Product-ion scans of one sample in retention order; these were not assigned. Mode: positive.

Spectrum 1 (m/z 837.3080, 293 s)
{"msms": [[336.003, 13.1], [345.016, 5.5], [350.055, 2.1], [374.055, 3.9], [391.058, 2.1], [392.065, 93.9], [393.068, 11.4], [448.128, 100.0], [449.131, 14.8], [489.154, 2.0]]}

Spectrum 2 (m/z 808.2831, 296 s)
{"msms": [[336.003, 11.7], [345.016, 4.8], [371.146, 3.0], [374.055, 3.0], [391.059, 2.1], [392.065, 85.4], [393.068, 11.8], [419.173, 5.5], [448.128, 100.0], [449.131, 16.5], [489.155, 2.3]]}

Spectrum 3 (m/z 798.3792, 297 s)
{"msms": [[210.037, 2.5], [323.124, 4.3], [383.145, 23.4], [384.148, 3.0], [392.065, 6.3], [394.198, 17.9], [395.201, 2.7], [438.224, 100.0], [439.227, 16.2], [448.128, 6.8]]}

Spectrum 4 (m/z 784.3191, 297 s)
{"msms": [[277.179, 7.8], [336.003, 10.8], [345.016, 4.6], [374.055, 3.1], [392.065, 83.2], [393.068, 11.1], [448.128, 100.0], [449.131, 16.7]]}

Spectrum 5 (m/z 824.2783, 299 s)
{"msms": [[336.003, 12.6], [345.016, 4.8], [350.055, 2.1], [374.055, 4.0], [392.065, 89.0], [393.068, 10.2], [448.128, 100.0], [449.131, 13.2], [523.164, 7.5], [627.173, 7.2]]}

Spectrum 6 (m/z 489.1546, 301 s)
{"msms": [[278.982, 3.5], [334.995, 3.6], [336.003, 21.3], [337.006, 2.0], [345.016, 10.0], [350.055, 4.3], [374.055, 5.9], [391.057, 2.9], [392.065, 100.0], [393.068, 11.6], [419.089, 2.0], [448.128, 72.7], [449.131, 10.4]]}

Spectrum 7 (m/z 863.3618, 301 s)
{"msms": [[332.081, 4.8], [336.003, 13.6], [345.016, 5.2], [374.055, 4.1], [392.065, 96.6], [393.068, 10.3], [394.044, 4.6], [425.127, 5.6], [448.128, 100.0], [449.132, 12.9], [469.153, 13.8], [534.190, 4.0], [561.211, 3.7], [576.227, 10.7], [604.222, 15.0], [622.231, 18.6], [623.236, 4.5], [666.258, 15.6]]}

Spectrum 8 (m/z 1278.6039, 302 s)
{"msms": [[336.003, 7.6], [392.065, 81.3], [393.068, 6.3], [394.044, 4.7], [425.127, 6.9], [448.128, 100.0], [449.132, 10.0], [469.153, 15.2], [534.189, 5.0], [549.229, 3.8], [561.211, 5.6], [576.226, 13.3], [604.221, 19.5], [622.231, 38.3], [623.235, 7.6], [666.258, 47.5], [667.261, 8.6], [863.361, 4.5]]}

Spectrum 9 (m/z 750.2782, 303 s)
{"msms": [[334.995, 2.0], [336.003, 14.0], [345.016, 5.5], [374.055, 3.9], [392.065, 90.9], [393.068, 11.1], [448.128, 100.0], [449.131, 13.8]]}

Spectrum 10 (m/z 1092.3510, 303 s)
{"msms": [[334.995, 2.2], [336.003, 15.7], [345.016, 6.7], [350.055, 2.7], [374.055, 4.4], [392.065, 97.2], [393.068, 10.2], [448.128, 100.0], [449.131, 11.5]]}

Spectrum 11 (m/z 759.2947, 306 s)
{"msms": [[323.125, 26.4], [324.128, 2.7], [339.119, 3.1], [383.145, 100.0], [384.149, 11.1], [399.141, 19.8], [399.189, 3.0], [400.144, 2.2], [438.224, 2.2]]}

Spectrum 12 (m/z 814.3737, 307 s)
{"msms": [[210.037, 2.8], [339.119, 2.2], [394.198, 15.0], [395.201, 2.1], [399.140, 3.8], [399.189, 2.4], [438.224, 100.0], [439.227, 16.3]]}

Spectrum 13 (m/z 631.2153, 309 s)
{"msms": [[278.982, 2.6], [334.995, 2.4], [336.003, 11.7], [336.040, 2.5], [345.016, 7.1], [360.039, 5.0], [374.055, 2.4], [378.050, 79.8], [379.053, 7.8], [392.065, 57.7], [393.068, 5.2], [405.075, 2.6], [433.118, 2.7], [434.112, 100.0], [435.116, 10.9], [448.128, 46.2], [449.131, 4.9]]}

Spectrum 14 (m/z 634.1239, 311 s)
{"msms": [[298.051, 3.5], [314.048, 2.0], [326.047, 2.0], [342.042, 6.5], [370.037, 12.2], [381.053, 6.4], [392.065, 3.6], [399.063, 3.2], [427.058, 37.3], [428.063, 5.0], [445.069, 100.0], [446.073, 13.4], [448.128, 3.4]]}

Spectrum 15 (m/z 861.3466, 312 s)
{"msms": [[336.003, 13.3], [345.019, 4.1], [390.070, 4.7], [392.065, 98.6], [393.068, 10.8], [413.078, 9.3], [446.133, 4.7], [448.128, 100.0], [449.131, 13.6], [531.194, 4.3], [559.189, 4.8], [574.211, 67.0], [575.214, 13.6], [602.206, 10.3], [620.216, 20.7], [621.219, 4.7], [664.242, 37.5], [665.246, 8.3]]}

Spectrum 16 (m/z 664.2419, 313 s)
{"msms": [[280.182, 3.8], [293.153, 3.7], [308.176, 4.5], [328.014, 3.4], [332.185, 11.3], [401.054, 4.8], [411.062, 6.9], [412.069, 3.2], [413.078, 16.2], [531.195, 7.7], [546.217, 5.1], [547.204, 3.6], [559.189, 7.5], [563.195, 4.0], [574.211, 100.0], [575.214, 22.1], [602.206, 12.2], [664.242, 21.3]]}

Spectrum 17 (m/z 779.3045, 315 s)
{"msms": [[336.003, 14.0], [345.016, 5.3], [350.055, 2.3], [374.055, 4.3], [392.065, 91.6], [393.068, 11.4], [448.128, 100.0], [449.131, 13.4], [582.201, 19.3], [583.204, 3.7]]}

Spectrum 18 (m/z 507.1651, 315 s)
{"msms": [[73.065, 3.2], [95.085, 2.2], [135.080, 2.2], [146.060, 5.2], [278.982, 2.3], [334.995, 3.1], [336.003, 18.2], [345.016, 7.2], [350.055, 3.4], [374.055, 4.3], [391.056, 2.6], [392.066, 100.0], [393.068, 10.3], [419.089, 2.5], [448.128, 82.0], [449.131, 10.9], [489.155, 2.4]]}

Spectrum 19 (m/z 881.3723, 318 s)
{"msms": [[314.187, 6.7], [326.055, 7.0], [336.003, 13.8], [392.065, 100.0], [393.068, 12.4], [448.128, 78.4], [449.131, 11.5], [535.188, 9.0], [549.208, 10.7], [563.218, 6.6], [577.234, 10.6], [578.241, 10.9], [593.192, 10.6], [607.208, 6.4], [622.231, 89.3], [623.234, 18.8], [640.242, 9.1], [684.268, 19.8]]}

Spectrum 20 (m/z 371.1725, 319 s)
{"msms": [[134.000, 2.1], [147.065, 2.9], [154.086, 2.1], [182.117, 16.6], [190.063, 66.9], [191.066, 3.5], [328.159, 18.4], [329.162, 100.0], [330.165, 16.7], [371.173, 25.1]]}

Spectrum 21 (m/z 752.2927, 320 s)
{"msms": [[336.003, 2.7], [392.065, 17.2], [393.068, 2.0], [448.128, 16.1], [449.131, 2.1], [526.187, 4.1], [540.166, 2.8], [554.182, 17.4], [555.189, 100.0], [556.192, 18.2]]}

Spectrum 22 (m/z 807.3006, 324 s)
{"msms": [[287.163, 2.7], [332.185, 9.3], [333.188, 5.6], [336.003, 13.2], [345.016, 5.0], [350.055, 2.6], [374.056, 3.9], [392.065, 93.0], [393.068, 11.6], [414.098, 2.3], [420.097, 6.8], [432.109, 7.3], [448.128, 100.0], [449.131, 15.0], [476.157, 7.3], [489.736, 4.5], [610.195, 43.9], [611.198, 10.7]]}

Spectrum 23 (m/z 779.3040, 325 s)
{"msms": [[334.995, 2.2], [336.003, 12.3], [345.016, 5.1], [350.054, 2.0], [374.055, 4.0], [391.058, 2.7], [392.065, 89.0], [393.068, 8.9], [448.128, 100.0], [449.131, 11.4]]}

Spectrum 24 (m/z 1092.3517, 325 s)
{"msms": [[278.982, 2.5], [334.994, 2.7], [336.003, 18.4], [345.015, 7.6], [350.055, 3.1], [374.055, 4.9], [390.070, 2.1], [392.065, 100.0], [393.068, 9.4], [419.089, 2.2], [448.127, 94.4], [449.130, 10.2]]}

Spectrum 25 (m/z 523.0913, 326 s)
{"msms": [[345.004, 4.4], [346.012, 3.6], [362.007, 12.5], [363.014, 4.7], [385.023, 1.9], [397.024, 3.9], [402.039, 2.2], [411.013, 6.3], [424.010, 2.8], [425.017, 1.5], [428.018, 3.9], [439.034, 2.4], [466.021, 5.0], [467.029, 58.0], [468.032, 7.1], [494.051, 1.5], [505.106, 3.1], [523.091, 100.0]]}

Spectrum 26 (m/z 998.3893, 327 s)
{"msms": [[163.024, 9.9], [336.003, 7.1], [345.017, 2.4], [354.167, 67.7], [355.170, 6.9], [374.055, 2.3], [392.065, 79.0], [393.068, 8.4], [448.128, 100.0], [449.131, 12.5], [476.122, 2.2], [583.208, 3.3], [667.214, 50.3], [668.217, 8.5]]}

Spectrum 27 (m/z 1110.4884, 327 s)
{"msms": [[336.003, 7.4], [345.016, 2.5], [374.055, 2.7], [392.065, 74.6], [393.068, 7.1], [446.130, 2.1], [448.128, 100.0], [449.131, 11.8], [489.155, 3.4], [718.218, 2.4]]}

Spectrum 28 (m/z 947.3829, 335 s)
{"msms": [[303.158, 9.0], [336.003, 6.8], [345.016, 2.4], [392.065, 66.2], [393.068, 6.7], [448.128, 100.0], [449.131, 12.3], [489.155, 2.7], [750.278, 2.9]]}

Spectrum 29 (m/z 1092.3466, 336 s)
{"msms": [[278.982, 2.1], [334.994, 2.4], [336.003, 15.6], [345.016, 6.9], [350.055, 2.5], [374.055, 4.3], [392.065, 94.4], [393.068, 8.8], [448.128, 100.0], [449.131, 10.5], [557.285, 10.7], [558.288, 3.4]]}

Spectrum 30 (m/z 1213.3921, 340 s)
{"msms": [[349.060, 6.4], [376.046, 9.3], [392.065, 26.4], [405.085, 6.0], [448.127, 21.9], [465.159, 4.1], [466.167, 4.0], [482.163, 8.4], [496.179, 20.9], [497.184, 13.3], [510.156, 14.1], [524.172, 26.1], [525.179, 74.3], [526.183, 11.5], [565.197, 4.3], [569.169, 100.0], [570.172, 17.8], [1213.397, 10.0]]}

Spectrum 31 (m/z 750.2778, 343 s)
{"msms": [[336.003, 11.8], [345.016, 5.0], [374.055, 4.1], [391.058, 2.5], [392.065, 91.2], [393.068, 11.0], [448.128, 100.0], [449.131, 14.1]]}

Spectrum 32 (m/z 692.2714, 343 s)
{"msms": [[334.995, 2.1], [336.003, 13.1], [345.016, 5.5], [374.055, 4.1], [392.065, 89.1], [393.068, 10.3], [448.128, 100.0], [449.131, 13.8]]}

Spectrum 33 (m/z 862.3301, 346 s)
{"msms": [[119.085, 8.2], [230.982, 2.5], [311.044, 16.3], [336.003, 13.3], [337.060, 2.7], [345.016, 4.8], [353.054, 2.2], [374.055, 3.4], [390.070, 3.0], [392.065, 91.8], [393.068, 8.3], [397.081, 3.5], [419.092, 2.0], [446.132, 3.6], [448.128, 100.0], [449.131, 10.6], [531.154, 4.0]]}

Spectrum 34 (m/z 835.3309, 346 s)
{"msms": [[336.003, 13.6], [345.016, 4.9], [374.055, 3.6], [392.065, 98.0], [393.068, 10.1], [419.174, 11.8], [420.170, 6.1], [437.193, 4.2], [442.130, 4.9], [448.128, 82.4], [449.131, 10.4], [551.179, 2.7], [565.196, 2.1], [582.164, 2.9], [609.186, 2.7], [638.226, 100.0], [639.229, 19.8]]}

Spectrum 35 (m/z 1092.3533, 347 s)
{"msms": [[278.982, 2.0], [334.995, 2.3], [336.003, 16.2], [345.016, 6.8], [350.054, 2.5], [374.055, 4.2], [392.065, 97.9], [393.068, 10.0], [448.128, 100.0], [449.130, 12.7]]}

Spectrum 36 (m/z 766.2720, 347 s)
{"msms": [[336.003, 11.7], [345.015, 4.7], [374.055, 3.5], [392.065, 82.0], [393.068, 9.3], [448.128, 100.0], [449.131, 13.6], [496.178, 2.2], [524.172, 2.6], [525.179, 7.5], [569.169, 14.3], [570.173, 3.5]]}

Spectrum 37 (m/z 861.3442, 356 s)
{"msms": [[336.003, 13.3], [345.016, 4.9], [350.055, 2.0], [374.055, 3.7], [390.070, 4.5], [392.065, 93.1], [393.068, 8.9], [446.132, 4.1], [448.128, 100.0], [449.131, 12.0]]}

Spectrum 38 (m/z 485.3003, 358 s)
{"msms": [[318.205, 100.0], [319.209, 12.6], [330.206, 38.8], [331.209, 4.8], [467.281, 5.2], [485.297, 98.6]]}

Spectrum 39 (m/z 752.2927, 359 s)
{"msms": [[165.054, 6.1], [287.164, 2.2], [336.003, 5.1], [392.065, 32.0], [393.068, 4.1], [432.072, 3.2], [448.128, 23.9], [449.131, 3.7], [526.188, 11.9], [527.191, 2.4], [554.182, 27.2], [555.189, 100.0], [556.193, 19.7]]}

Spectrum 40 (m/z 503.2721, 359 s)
{"msms": [[86.098, 6.0], [132.104, 7.6], [197.128, 7.2], [215.139, 5.1], [243.133, 17.0], [261.148, 5.9], [285.144, 7.3], [311.199, 4.7], [328.153, 14.3], [344.185, 8.7], [356.221, 20.4], [402.226, 5.1], [406.081, 7.3], [425.267, 6.3], [461.192, 44.7], [462.141, 5.0], [462.197, 28.1], [503.274, 100.0]]}

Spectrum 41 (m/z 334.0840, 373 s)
{"msms": [[158.974, 7.5], [163.148, 4.3], [164.151, 5.6], [176.984, 3.9], [188.055, 5.1], [189.059, 3.8], [252.030, 6.1], [270.042, 56.8], [271.045, 4.2], [288.052, 67.1], [289.056, 5.4], [293.058, 100.0], [294.061, 9.1], [305.193, 6.6], [311.068, 23.3], [319.153, 12.0], [320.157, 3.6], [334.084, 39.9]]}

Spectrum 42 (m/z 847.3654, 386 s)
{"msms": [[175.148, 3.9], [201.163, 6.4], [336.003, 15.2], [345.016, 5.2], [350.055, 3.6], [374.055, 4.5], [390.070, 3.0], [392.065, 100.0], [393.068, 22.8], [432.096, 12.0], [448.128, 95.5], [449.132, 30.4], [450.136, 3.8], [460.129, 5.1], [461.132, 3.1], [476.123, 17.9], [606.238, 7.1], [650.266, 4.7]]}

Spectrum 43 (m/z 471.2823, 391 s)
{"msms": [[287.164, 2.0], [304.190, 100.0], [305.193, 12.2], [316.190, 11.0]]}

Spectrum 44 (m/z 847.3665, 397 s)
{"msms": [[175.148, 5.2], [201.163, 7.7], [229.195, 3.1], [336.003, 14.3], [345.016, 5.6], [350.055, 4.0], [374.055, 4.0], [392.065, 100.0], [393.068, 12.2], [432.096, 13.1], [443.087, 3.6], [448.128, 96.1], [449.132, 17.8], [476.123, 23.7], [477.125, 3.9], [487.115, 3.9], [606.237, 7.2], [650.263, 6.0]]}

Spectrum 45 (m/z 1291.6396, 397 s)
{"msms": [[438.226, 5.0], [516.234, 5.0], [544.229, 30.7], [545.232, 3.9], [657.311, 100.0], [658.314, 14.4]]}

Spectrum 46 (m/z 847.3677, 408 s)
{"msms": [[175.148, 5.7], [201.163, 9.3], [229.195, 3.4], [336.003, 14.4], [345.016, 5.4], [350.055, 4.9], [374.056, 4.1], [392.065, 97.9], [393.068, 11.7], [432.097, 13.0], [443.089, 4.1], [448.128, 100.0], [449.132, 18.3], [476.123, 26.8], [477.127, 4.9], [487.114, 3.9], [606.238, 9.4], [650.263, 7.5]]}

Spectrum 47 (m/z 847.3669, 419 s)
{"msms": [[175.148, 5.7], [201.163, 12.3], [229.195, 3.9], [336.003, 15.0], [345.016, 5.7], [350.055, 4.5], [374.055, 4.0], [392.065, 100.0], [393.068, 11.9], [432.097, 15.6], [443.087, 4.3], [448.128, 89.7], [449.132, 16.9], [476.123, 27.6], [477.126, 4.7], [487.114, 4.1], [606.237, 11.0], [650.264, 6.9]]}

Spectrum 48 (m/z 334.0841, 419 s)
{"msms": [[109.101, 5.2], [125.096, 4.5], [158.974, 7.3], [163.148, 4.7], [164.151, 6.8], [176.984, 4.5], [188.055, 5.6], [233.190, 7.5], [252.030, 6.0], [270.042, 58.0], [288.052, 62.3], [289.055, 4.7], [293.058, 100.0], [294.061, 9.3], [305.193, 7.9], [311.068, 24.9], [319.153, 8.0], [334.084, 45.3]]}

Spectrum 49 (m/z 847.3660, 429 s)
{"msms": [[175.148, 8.9], [201.163, 16.1], [229.195, 6.3], [336.003, 14.5], [345.016, 5.9], [350.055, 6.6], [391.056, 6.8], [392.065, 100.0], [393.068, 10.9], [432.096, 20.9], [443.088, 5.6], [448.128, 100.0], [449.133, 20.3], [476.123, 36.5], [477.126, 6.1], [487.114, 6.1], [606.237, 16.5], [650.263, 9.3]]}

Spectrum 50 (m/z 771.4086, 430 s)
{"msms": [[281.058, 14.5], [324.076, 5.2], [336.003, 14.7], [337.085, 5.4], [345.016, 5.5], [351.099, 6.5], [352.192, 6.0], [374.055, 4.0], [377.200, 14.0], [392.065, 100.0], [393.069, 11.7], [393.145, 4.0], [433.178, 4.4], [448.128, 94.9], [449.131, 14.8], [487.223, 5.0], [574.305, 66.7], [575.308, 15.5]]}

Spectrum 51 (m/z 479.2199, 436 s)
{"msms": [[95.085, 3.1], [353.208, 2.2], [394.167, 33.1], [395.171, 3.4], [412.178, 100.0], [413.182, 12.4], [430.189, 11.4], [435.194, 47.4], [436.198, 8.2], [456.204, 6.2]]}

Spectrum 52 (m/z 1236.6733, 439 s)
{"msms": [[201.163, 4.1], [230.033, 4.2], [394.167, 46.8], [395.171, 4.3], [412.178, 100.0], [413.182, 9.8], [430.189, 10.0], [435.194, 36.4], [436.197, 5.0], [438.194, 3.3], [456.205, 5.0], [681.318, 4.7], [749.380, 50.9], [750.383, 10.9], [793.407, 71.3], [794.410, 14.6], [837.432, 26.4], [838.436, 5.7]]}

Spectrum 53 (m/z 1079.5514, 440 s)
{"msms": [[364.071, 9.5], [412.156, 32.4], [421.141, 9.9], [438.143, 20.0], [440.188, 10.4], [442.203, 8.1], [448.128, 7.6], [465.131, 78.7], [466.134, 9.6], [483.205, 9.8], [609.260, 100.0], [610.263, 17.2], [637.292, 28.6], [638.294, 6.3], [662.299, 8.9], [680.309, 98.7], [681.312, 21.8], [882.445, 6.4]]}

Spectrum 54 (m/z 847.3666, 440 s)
{"msms": [[175.148, 6.4], [201.163, 11.6], [229.195, 3.7], [336.003, 14.1], [345.016, 4.6], [350.055, 4.0], [374.055, 3.7], [392.065, 94.6], [393.068, 10.0], [432.096, 15.0], [443.087, 3.8], [448.128, 100.0], [449.132, 17.5], [476.123, 29.1], [477.126, 4.9], [487.114, 4.9], [606.237, 13.1], [650.262, 7.4]]}

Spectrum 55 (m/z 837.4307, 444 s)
{"msms": [[107.085, 4.2], [201.164, 6.5], [230.033, 6.0], [302.174, 5.9], [340.320, 8.4], [394.168, 47.0], [395.171, 7.5], [411.286, 4.6], [412.178, 100.0], [413.181, 14.1], [430.188, 10.4], [435.194, 40.3], [436.197, 6.9], [749.381, 25.5], [750.382, 8.7], [793.406, 30.0], [794.410, 10.8], [837.422, 8.2]]}

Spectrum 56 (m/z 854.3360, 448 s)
{"msms": [[154.049, 49.6], [210.112, 32.2], [336.003, 10.9], [392.065, 86.3], [393.068, 9.9], [405.073, 12.6], [408.124, 7.3], [410.140, 22.9], [411.143, 8.0], [431.089, 19.2], [445.104, 19.9], [448.128, 100.0], [449.131, 15.0], [454.166, 20.1], [455.169, 8.1], [460.128, 64.9], [461.134, 25.1], [657.232, 25.3]]}

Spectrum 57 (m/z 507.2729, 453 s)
{"msms": [[69.070, 1.9], [81.070, 2.1], [99.044, 2.0], [113.023, 2.3], [147.116, 2.1], [149.132, 11.5], [150.135, 1.9], [161.096, 2.9], [165.055, 1.8], [182.154, 2.3], [203.106, 18.6], [245.153, 15.2], [287.163, 3.1], [330.177, 2.5], [465.294, 86.5], [466.298, 45.4], [467.305, 5.6], [507.269, 100.0]]}

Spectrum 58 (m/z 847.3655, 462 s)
{"msms": [[175.148, 4.9], [201.163, 7.0], [229.195, 2.8], [336.003, 13.7], [345.016, 5.3], [350.055, 4.4], [374.055, 3.6], [392.065, 95.6], [393.068, 9.9], [432.096, 13.0], [443.088, 3.2], [448.128, 100.0], [449.132, 16.9], [476.123, 25.0], [477.126, 3.6], [487.114, 3.8], [606.237, 7.6], [650.263, 6.2]]}

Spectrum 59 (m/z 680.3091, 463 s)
{"msms": [[270.042, 9.6], [288.052, 9.0], [336.076, 10.6], [364.071, 12.5], [412.156, 35.6], [421.140, 14.3], [438.143, 24.5], [440.188, 12.0], [442.203, 10.5], [447.117, 7.8], [448.126, 9.5], [465.131, 100.0], [466.133, 14.2], [483.205, 8.6], [609.260, 79.5], [610.263, 17.2], [637.291, 23.7], [680.308, 35.6]]}

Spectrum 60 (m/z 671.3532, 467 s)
{"msms": [[325.140, 28.9], [326.144, 2.8], [531.307, 100.0], [532.310, 19.0], [671.353, 71.1]]}

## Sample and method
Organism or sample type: Alternaria
Mass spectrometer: Q Exactive
Run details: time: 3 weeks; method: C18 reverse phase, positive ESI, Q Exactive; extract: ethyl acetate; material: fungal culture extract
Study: Chemical and Genetic Fungal Diversity
